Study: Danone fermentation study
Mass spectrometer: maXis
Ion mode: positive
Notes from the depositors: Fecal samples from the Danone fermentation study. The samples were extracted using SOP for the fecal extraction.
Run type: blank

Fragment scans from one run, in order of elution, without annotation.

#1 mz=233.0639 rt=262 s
BEGIN PEAKS
105.0366 44.0
109.0348 48.8
135.9647 26.2
149.0584 28.6
160.9948 31.0
171.0629 26.2
179.0012 40.5
186.0067 27.4
192.9091 23.8
197.0075 39.3
209.0704 97.6
215.0257 100.0
216.0228 27.4
218.0744 27.4
END PEAKS

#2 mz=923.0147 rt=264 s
BEGIN PEAKS
247.9294 13.1
248.9129 6.8
250.9142 11.9
321.9292 8.9
341.9387 6.5
342.9214 8.3
545.9491 9.0
563.9833 7.1
565.9628 14.9
677.9744 30.0
774.9344 7.7
789.9862 49.4
791.0007 10.3
923.0128 100.0
END PEAKS

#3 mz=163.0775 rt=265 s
BEGIN PEAKS
77.0374 5.9
101.1010 7.3
105.0328 97.8
116.9712 6.8
131.0523 7.0
133.0270 5.1
142.0725 8.5
145.1357 13.8
163.0753 100.0
END PEAKS

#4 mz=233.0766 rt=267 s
BEGIN PEAKS
77.0380 3.1
105.0326 10.9
149.0601 3.6
169.9517 5.0
178.9998 12.5
197.0097 7.7
208.9342 4.6
209.0645 7.3
215.1163 3.3
218.0739 5.7
233.0797 100.0
END PEAKS

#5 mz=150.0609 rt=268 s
BEGIN PEAKS
77.0398 11.1
104.9177 6.3
105.0346 100.0
108.9013 11.1
115.9678 10.0
132.0040 7.8
135.9959 6.3
150.0630 78.2
END PEAKS

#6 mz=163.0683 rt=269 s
BEGIN PEAKS
105.0326 100.0
107.0491 13.0
137.0534 22.8
150.9920 18.7
END PEAKS

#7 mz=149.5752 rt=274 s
BEGIN PEAKS
91.0534 9.6
105.0331 100.0
106.0360 8.5
107.9545 8.5
120.0346 11.3
122.0158 6.4
126.9215 5.7
128.0211 8.9
131.9998 7.4
141.9549 7.1
END PEAKS

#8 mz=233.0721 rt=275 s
BEGIN PEAKS
105.0336 87.0
110.9745 28.0
140.9992 40.0
157.0506 30.0
160.9964 17.0
163.0783 20.0
178.9976 26.0
189.0529 16.0
195.0309 24.0
197.0134 63.0
209.0634 29.0
214.9881 18.0
215.0239 100.0
218.0720 33.0
END PEAKS

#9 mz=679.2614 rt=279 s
BEGIN PEAKS
149.0619 2.3
151.0117 2.3
260.0476 2.7
337.1047 41.2
338.1110 7.8
348.9121 2.7
365.0732 2.9
365.1351 100.0
366.1354 20.1
407.0114 2.6
450.2693 2.6
471.9470 2.6
574.6427 2.5
652.7927 2.9
END PEAKS

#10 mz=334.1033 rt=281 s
BEGIN PEAKS
89.0596 5.2
105.0318 8.4
136.9202 5.2
149.0594 100.0
150.0649 5.9
154.9404 7.7
215.0115 10.0
215.0631 4.4
228.9456 4.6
277.8515 5.3
279.2424 7.8
290.1105 6.6
312.0407 6.0
316.1303 4.4
END PEAKS

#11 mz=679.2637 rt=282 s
BEGIN PEAKS
104.0776 3.0
155.0855 3.1
337.1029 56.8
338.1069 15.5
365.1354 100.0
366.1382 30.0
367.1324 3.7
368.9094 2.9
374.0533 3.3
407.8745 3.5
437.0995 3.1
438.9086 3.2
507.0063 3.1
523.1879 2.8
END PEAKS

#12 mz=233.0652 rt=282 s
BEGIN PEAKS
149.0621 44.9
166.0065 42.8
181.0676 42.8
188.9176 61.2
197.0058 38.8
204.9404 36.7
207.0494 46.9
209.0644 100.0
212.9481 61.2
214.9603 36.7
215.0033 71.4
215.0207 61.2
219.0065 61.2
228.9671 42.8
END PEAKS

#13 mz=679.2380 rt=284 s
BEGIN PEAKS
86.0126 2.8
105.0282 4.3
188.9757 2.8
289.0207 2.9
293.7628 3.5
323.8655 3.1
337.1035 46.9
338.1075 20.2
365.1351 100.0
365.2417 2.8
366.1414 28.9
367.1417 3.7
467.0907 2.7
507.2747 2.7
END PEAKS

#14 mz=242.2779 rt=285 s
BEGIN PEAKS
85.1024 41.9
97.0085 55.8
125.1009 58.2
128.0143 48.9
177.0167 51.2
178.9441 93.0
196.9599 41.9
205.1581 100.0
216.0339 48.9
END PEAKS

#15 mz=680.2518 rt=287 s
BEGIN PEAKS
199.0403 2.8
337.1055 36.2
337.2353 2.6
338.1087 6.2
365.1368 100.0
366.1365 22.3
367.0692 2.2
367.1336 4.9
383.1085 2.2
444.8668 3.0
528.2704 2.2
619.8658 2.7
644.0163 2.6
646.5941 2.4
END PEAKS

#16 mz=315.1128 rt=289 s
BEGIN PEAKS
105.0324 10.1
149.0594 100.0
150.0628 10.6
END PEAKS

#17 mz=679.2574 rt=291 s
BEGIN PEAKS
243.1068 2.7
337.0562 6.0
337.1043 36.7
337.8654 2.9
338.1060 3.7
339.1174 2.5
365.0877 2.9
365.1367 100.0
366.1390 10.6
367.1327 2.9
404.0070 3.0
531.2725 2.8
575.1552 3.3
615.9039 3.0
END PEAKS

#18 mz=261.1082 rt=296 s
BEGIN PEAKS
105.0338 9.7
111.1171 5.1
136.9267 5.1
139.0679 4.9
180.9981 4.6
192.8860 4.2
215.0255 8.1
218.9454 5.6
223.0673 4.4
239.8707 3.9
249.0493 12.0
250.0828 4.9
258.9568 5.8
261.1094 100.0
END PEAKS

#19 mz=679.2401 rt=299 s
BEGIN PEAKS
243.0973 6.5
265.0390 2.4
331.0251 3.1
332.8740 2.6
337.1050 46.5
338.1044 4.8
344.9802 2.7
365.1370 100.0
366.1404 14.8
367.1408 3.3
371.2238 2.6
373.0395 2.3
535.0200 3.1
613.2566 2.8
END PEAKS

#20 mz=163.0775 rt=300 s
BEGIN PEAKS
105.0156 9.1
105.0342 68.9
163.0744 100.0
END PEAKS

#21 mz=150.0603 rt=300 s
BEGIN PEAKS
105.0342 100.0
106.0257 13.0
116.9654 13.7
122.0150 16.5
126.9725 11.5
140.9525 13.0
END PEAKS

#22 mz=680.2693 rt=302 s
BEGIN PEAKS
165.9807 2.2
337.1041 45.4
338.1132 8.5
339.1170 2.9
347.0202 2.0
365.0802 3.7
365.1350 100.0
366.1409 17.8
367.1388 5.4
399.0288 2.1
442.5312 2.9
547.7719 2.0
END PEAKS

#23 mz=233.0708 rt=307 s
BEGIN PEAKS
105.0351 100.0
106.0366 35.1
112.9894 28.6
123.0855 32.5
134.0344 33.8
160.9907 28.6
179.0086 63.6
188.0899 40.3
197.0113 51.9
205.9353 26.0
207.0544 26.0
209.0594 66.2
215.0164 26.0
218.0686 26.0
END PEAKS

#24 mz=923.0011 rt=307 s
BEGIN PEAKS
247.9337 23.7
299.9261 10.4
319.9448 9.9
321.9262 17.8
341.9385 13.6
451.9596 9.7
545.9564 9.9
565.9638 31.3
657.9655 10.9
677.9772 59.8
678.9677 9.7
789.9866 70.0
790.9856 9.7
923.0121 100.0
END PEAKS

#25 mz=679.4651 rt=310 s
BEGIN PEAKS
249.2029 3.0
275.0165 3.1
337.1021 54.8
337.2358 3.0
338.0739 4.0
338.1132 7.2
365.0674 3.1
365.1353 100.0
366.1384 19.0
375.9086 2.9
425.7285 2.7
452.0045 2.5
501.5499 3.5
679.4609 18.0
END PEAKS

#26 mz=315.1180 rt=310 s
BEGIN PEAKS
105.0327 10.0
149.0598 100.0
150.0621 10.6
END PEAKS

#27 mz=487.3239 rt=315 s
BEGIN PEAKS
123.0321 7.6
134.9415 5.7
215.0286 5.7
242.1490 5.4
281.2461 6.2
306.8448 5.4
323.0218 10.8
365.1337 8.2
366.0986 7.9
431.4749 9.4
439.9990 9.1
447.1515 5.9
482.7461 6.8
487.3249 100.0
END PEAKS

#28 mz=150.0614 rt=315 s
BEGIN PEAKS
105.0332 100.0
121.0627 24.0
126.9699 19.2
150.0623 47.3
END PEAKS

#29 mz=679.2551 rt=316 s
BEGIN PEAKS
193.0154 2.4
289.1022 2.5
337.1057 63.0
338.1042 16.8
339.1021 2.9
365.1349 100.0
366.1407 23.8
367.1397 4.2
505.6746 2.6
520.4700 2.1
582.7123 2.6
597.9706 2.7
599.2980 2.4
639.0892 2.1
END PEAKS

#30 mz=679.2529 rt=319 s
BEGIN PEAKS
337.1043 66.9
338.1067 11.8
365.1368 100.0
366.0660 2.9
366.1385 23.9
418.8076 3.1
455.8836 2.8
467.0185 3.4
477.1277 2.8
487.4792 2.9
566.9797 2.8
626.8310 2.7
661.0901 3.2
677.4485 2.9
END PEAKS

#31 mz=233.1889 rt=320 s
BEGIN PEAKS
81.0700 51.8
105.0339 100.0
155.1074 35.2
163.0761 68.5
178.9991 81.5
193.9249 44.4
199.1003 42.6
215.0249 90.7
216.0236 35.2
216.9745 35.2
217.0987 70.4
END PEAKS

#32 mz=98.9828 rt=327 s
BEGIN PEAKS
98.5127 11.6
98.9848 100.0
END PEAKS

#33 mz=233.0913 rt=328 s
BEGIN PEAKS
105.0310 100.0
106.0235 17.6
136.9358 18.5
150.0576 26.8
160.9927 26.8
185.0621 19.4
191.9655 22.2
198.0172 25.0
202.9674 32.4
208.7544 17.6
209.0626 50.9
211.1041 31.5
215.0257 80.5
218.0704 20.4
END PEAKS

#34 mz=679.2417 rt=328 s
BEGIN PEAKS
140.0747 3.8
228.0534 3.5
260.8990 3.7
267.0607 3.9
337.1039 43.6
338.1049 8.1
365.0209 3.5
365.0678 4.7
365.1352 100.0
366.1360 21.2
367.1349 6.6
368.1706 3.8
579.4027 4.2
580.1453 3.6
END PEAKS

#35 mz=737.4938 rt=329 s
BEGIN PEAKS
342.8528 5.2
399.0781 4.6
421.2836 5.4
426.8101 4.8
427.1048 4.4
429.0420 4.6
477.0116 4.4
598.4095 4.8
689.1832 7.1
692.5427 4.4
695.2596 4.4
697.8685 4.8
734.2809 5.6
737.5003 100.0
END PEAKS

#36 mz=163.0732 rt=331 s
BEGIN PEAKS
105.0331 79.7
106.0364 9.3
145.0857 10.4
163.0756 100.0
END PEAKS

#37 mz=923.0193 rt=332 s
BEGIN PEAKS
229.9150 10.7
247.9344 22.7
266.9375 9.0
321.9279 50.2
341.9364 12.7
451.9404 10.7
453.9490 13.5
565.9637 40.4
675.9881 13.5
677.9798 42.6
678.9349 9.2
789.9871 79.3
790.9971 13.3
923.0129 100.0
END PEAKS

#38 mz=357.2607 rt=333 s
BEGIN PEAKS
105.0332 5.5
112.0871 5.5
163.0766 7.6
195.1087 6.7
205.1268 6.5
236.8726 8.5
250.8799 4.8
311.9961 5.8
329.6950 8.8
342.0286 7.9
355.1011 6.2
355.2413 6.2
355.2828 20.1
357.2604 100.0
END PEAKS

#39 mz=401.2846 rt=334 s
BEGIN PEAKS
84.0822 9.9
178.9964 11.6
215.0218 13.0
234.0850 17.1
283.2719 12.3
285.0569 12.3
291.2339 13.4
311.3018 12.3
378.8586 10.3
399.0384 13.4
399.0764 29.4
399.3024 10.6
399.6558 13.0
401.2868 100.0
END PEAKS

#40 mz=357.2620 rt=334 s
BEGIN PEAKS
98.9838 3.5
187.0340 3.5
192.9025 3.8
202.9401 4.0
256.8911 2.7
267.0528 3.1
286.0199 3.4
303.1650 2.6
311.2424 3.0
335.1703 2.6
355.1521 3.6
355.2278 3.4
355.2810 12.0
357.2621 100.0
END PEAKS

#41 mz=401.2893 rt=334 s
BEGIN PEAKS
160.9960 7.1
163.0758 5.7
169.0434 5.9
182.9984 5.7
215.0266 10.7
233.0872 9.4
250.9676 6.8
261.8286 7.5
288.0276 9.1
341.2401 6.4
399.0698 11.4
399.1111 8.4
399.3065 10.0
401.2873 100.0
END PEAKS

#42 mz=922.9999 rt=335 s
BEGIN PEAKS
321.9283 17.1
341.9359 11.5
342.9233 5.7
453.9579 14.0
523.9472 5.7
543.9719 6.1
545.9567 7.8
565.9672 21.5
657.9663 7.4
677.9719 40.2
678.9680 6.0
789.9847 52.5
790.9799 7.4
923.0114 100.0
END PEAKS

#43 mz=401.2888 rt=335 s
BEGIN PEAKS
149.0587 4.7
162.9987 5.5
189.1267 4.9
201.9485 6.3
212.9550 5.1
270.9336 4.5
283.2508 5.1
348.0526 6.5
371.0865 5.9
374.0275 6.8
399.0748 5.5
399.3079 8.0
399.3372 6.3
401.2867 100.0
END PEAKS

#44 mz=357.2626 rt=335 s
BEGIN PEAKS
84.0836 7.3
105.0339 8.1
109.0661 6.3
117.0737 4.8
163.0778 28.1
173.0905 6.3
186.9111 6.3
214.9500 4.8
268.0315 7.1
313.0158 7.1
316.8791 6.3
326.0392 6.8
355.2898 10.6
357.2616 100.0
END PEAKS

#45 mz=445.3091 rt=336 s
BEGIN PEAKS
177.0185 7.2
195.1080 8.4
258.1521 7.5
293.1384 8.1
308.8771 8.1
324.8934 8.1
344.8320 8.4
361.0428 9.0
382.1615 7.2
401.7733 8.7
403.9322 7.5
417.1110 7.8
435.4957 8.1
445.3153 100.0
END PEAKS

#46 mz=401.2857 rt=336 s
BEGIN PEAKS
102.9466 37.9
163.0755 100.0
178.9992 46.6
197.0117 34.5
215.0138 74.2
230.9940 46.6
237.0641 62.1
256.0902 56.9
289.0540 39.7
339.1176 43.1
360.9844 62.1
398.9851 48.3
399.0677 91.4
399.3058 65.5
END PEAKS

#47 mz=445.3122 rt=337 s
BEGIN PEAKS
102.0738 6.5
172.9468 5.9
184.9665 6.2
233.0705 6.5
270.2738 5.7
321.0180 6.5
339.1216 8.5
342.8589 5.9
347.0141 12.7
350.8568 8.5
365.0403 11.3
397.8933 7.6
419.1272 5.9
445.3109 100.0
END PEAKS

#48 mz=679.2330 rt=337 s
BEGIN PEAKS
115.0558 5.0
160.9943 4.4
231.0808 3.7
337.1022 67.7
338.1047 9.8
339.1103 6.5
365.1372 100.0
366.1395 25.6
367.1467 7.2
405.0001 4.3
418.7575 3.9
481.8828 4.0
648.9651 3.9
675.0346 4.0
END PEAKS

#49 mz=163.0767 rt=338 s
BEGIN PEAKS
77.0330 10.2
105.0349 49.5
107.0476 5.4
129.0448 7.6
163.0728 100.0
END PEAKS

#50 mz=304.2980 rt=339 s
BEGIN PEAKS
105.0343 7.2
149.0555 9.1
212.2377 12.1
236.9397 12.1
245.1786 5.5
247.0597 6.5
264.0045 7.8
282.8502 8.5
292.9857 8.8
302.1319 6.2
304.3018 100.0
END PEAKS

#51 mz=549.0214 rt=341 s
BEGIN PEAKS
105.0318 8.0
173.9090 8.3
212.7957 8.9
235.0885 9.5
244.9448 8.9
337.1017 100.0
338.1099 10.1
347.0169 21.0
438.0622 8.3
451.0493 17.0
458.9914 8.0
469.0519 10.9
491.0069 8.0
547.1586 8.0
END PEAKS

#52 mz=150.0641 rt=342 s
BEGIN PEAKS
77.0379 36.6
105.0314 78.1
106.0170 14.6
150.0609 100.0
END PEAKS

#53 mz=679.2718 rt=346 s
BEGIN PEAKS
268.2717 3.5
303.2917 4.3
331.1777 2.9
337.1068 63.0
338.1057 8.6
363.0827 2.5
364.9855 4.0
365.0435 2.9
365.1346 100.0
366.1400 25.3
367.1422 5.0
390.8512 2.6
438.1662 3.1
469.0060 2.6
END PEAKS

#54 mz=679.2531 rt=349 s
BEGIN PEAKS
300.8804 3.8
330.8549 3.3
332.2584 3.4
337.1035 69.6
338.1032 19.1
365.1368 100.0
366.1383 39.7
367.1171 4.7
372.8655 3.5
376.9655 4.3
398.8659 4.3
399.2609 3.7
411.6577 3.3
510.1358 4.7
END PEAKS

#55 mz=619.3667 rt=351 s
BEGIN PEAKS
105.0327 9.2
169.0749 10.6
197.0068 8.3
198.0886 8.9
296.8930 9.9
306.8630 9.6
321.1136 12.9
337.0937 11.2
345.0049 8.9
347.9708 8.9
349.1339 9.2
573.3085 11.9
573.3673 12.5
619.3663 100.0
END PEAKS

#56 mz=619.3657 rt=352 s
BEGIN PEAKS
86.0547 8.1
123.0873 11.7
164.9249 10.1
227.9319 10.9
327.1841 8.9
338.1154 7.5
451.0000 7.5
477.9861 7.3
485.4860 8.1
573.3494 7.3
574.3634 8.4
595.4543 6.7
609.5115 10.1
619.3658 100.0
END PEAKS

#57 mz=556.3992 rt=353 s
BEGIN PEAKS
87.0448 7.1
117.0898 8.2
217.0493 7.3
242.2524 8.7
242.2838 100.0
243.2501 6.2
243.2857 25.3
256.9669 5.9
457.0577 6.8
460.5181 6.4
460.9622 11.6
528.0345 6.4
534.8063 7.3
537.0334 11.2
END PEAKS

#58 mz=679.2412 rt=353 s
BEGIN PEAKS
168.9737 3.7
190.9460 4.3
218.9232 3.1
247.7851 3.6
273.1454 3.2
337.1029 43.0
338.1088 24.6
365.0291 3.2
365.1348 100.0
366.1363 28.1
367.1467 3.8
514.5598 3.6
590.9503 4.2
628.0787 3.8
END PEAKS

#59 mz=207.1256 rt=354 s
BEGIN PEAKS
84.9612 8.3
89.0435 5.6
105.0348 24.4
124.0869 9.3
143.9875 6.5
148.0874 14.5
149.0522 6.8
150.9868 8.6
165.1163 44.4
166.0942 5.9
166.9814 7.1
184.9714 8.0
195.0514 10.5
207.1241 100.0
END PEAKS

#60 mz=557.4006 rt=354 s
BEGIN PEAKS
123.0726 5.6
149.0484 6.0
242.2820 100.0
243.2854 15.7
251.7893 6.0
337.1027 10.9
356.2650 5.8
364.8144 6.5
402.6877 7.4
468.9159 6.2
479.7737 6.9
480.8076 8.3
501.8119 6.7
510.7879 5.8
END PEAKS
